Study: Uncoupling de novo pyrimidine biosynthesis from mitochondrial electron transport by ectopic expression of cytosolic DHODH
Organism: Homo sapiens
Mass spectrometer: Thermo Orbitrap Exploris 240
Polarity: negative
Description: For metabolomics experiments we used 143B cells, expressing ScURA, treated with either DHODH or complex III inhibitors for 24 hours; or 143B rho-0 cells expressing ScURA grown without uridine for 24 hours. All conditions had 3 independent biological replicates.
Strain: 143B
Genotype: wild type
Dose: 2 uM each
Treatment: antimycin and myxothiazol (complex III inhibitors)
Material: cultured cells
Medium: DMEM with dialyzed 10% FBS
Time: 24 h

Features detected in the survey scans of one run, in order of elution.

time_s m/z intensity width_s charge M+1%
238 255.237 1.7e5 6 - -
239 128.038 4.4e5 21 - -
239 218.086 3.5e5 21 - -
239 258.081 1.3e5 9 - -
240 446.058 2.7e5 22 - -
240 129.032 2.4e5 22 - -
241 581.108 3.8e5 39 - -
242 317.079 1.4e5 4 - -
243 128.032 3.8e5 17 - -
243 431.087 2.8e5 34 - -
244 130.040 4.3e5 20 - -
244 103.999 1.4e5 11 - -
244 169.098 1.2e5 7 - -
245 339.122 1.1e6 57 - -
245 208.028 8.3e5 39 - -
246 280.063 5.7e5 37 - -
246 295.034 3.5e5 44 - -
246 102.064 1.8e5 7 - -
247 115.004 2.5e5 13 - -
247 115.076 2.1e5 9 - -
248 61.005 1.6e5 11 - -
248 143.108 1.5e5 6 - -
249 187.072 5.1e5 33 - -
249 155.010 2.1e5 24 - -
250 227.960 1.5e6 5 - -
250 301.042 3.8e5 36 - -
250 315.050 1.9e5 22 - -
251 170.997 1.6e5 9 - -
252 98.025 4.0e5 23 - -
252 241.217 1.9e5 20 - -
253 257.078 1.1e6 34 - -
253 130.040 4.4e5 13 - -
253 85.030 2.9e5 16 - -
254 490.147 5.2e5 47 - -
254 115.004 4.6e5 5 - -
254 325.184 2.7e5 20 - -
254 340.126 2.1e5 33 - -
254 257.240 2.0e5 11 - -
255 74.025 1.3e5 19 - -
257 146.046 1.1e6 38 - -
257 60.996 6.4e5 6 - -
257 258.081 2.1e5 14 - -
257 297.243 1.4e5 6 - -
258 205.160 1.7e5 6 - -
259 226.864 4.2e5 15 - -
259 641.172 3.0e5 10 - -
259 366.166 1.9e5 20 - -
260 238.128 2.3e5 32 - -
260 446.058 1.3e5 6 - -
261 150.017 4.4e5 48 - -
261 165.041 2.1e5 17 - -
261 176.056 1.8e5 21 - -
262 115.004 1.4e6 13 - -
263 311.168 1.7e5 13 - -
264 71.014 4.3e5 9 - -
264 302.000 2.2e5 24 - -
264 89.043 2.1e5 37 - -
265 124.991 2.8e5 5 - -
265 253.217 2.3e5 30 - -
265 130.089 2.0e5 10 - -
267 281.160 1.7e5 7 - -
268 61.000 6.5e5 11 - -
268 184.961 2.7e5 35 - -
268 60.981 1.8e5 8 - -
268 146.025 9.7e4 7 - -
270 256.094 3.0e5 7 - -
270 241.217 2.3e5 11 - -
270 311.169 2.3e5 9 - -
271 131.071 1.7e5 6 - -
271 143.071 1.6e5 20 - -
272 325.184 1.6e5 12 - -
273 84.009 2.4e5 24 - -
273 317.079 2.3e5 24 - -
274 219.099 1.7e5 9 - -
274 98.967 1.2e5 7 - -
274 89.024 2.0e6 5 - -
274 221.155 1.8e5 6 - -
274 190.010 1.8e5 12 - -
275 60.981 2.3e5 16 - -
275 330.991 1.5e5 14 - -
276 113.036 2.2e6 7 - -
276 60.986 5.2e5 12 - -
276 235.121 2.0e5 47 - -
276 253.217 1.7e5 7 - -
277 308.050 5.8e5 21 - -
277 226.862 4.8e5 85 - -
277 299.068 2.0e5 15 - -
279 87.045 2.4e5 11 - -
279 74.025 2.1e5 6 - -
279 330.032 1.8e5 7 - -
279 257.240 1.6e5 32 - -
279 143.108 1.4e5 26 - -
280 169.098 1.5e5 11 - -
281 188.036 1.9e5 17 - -
282 60.995 1.2e6 15 - -
282 146.046 6.4e5 14 - -
282 185.155 1.3e5 8 - -
283 256.951 1.3e6 6 - -
283 61.000 4.9e5 5 - -
284 319.077 1.5e5 7 - -
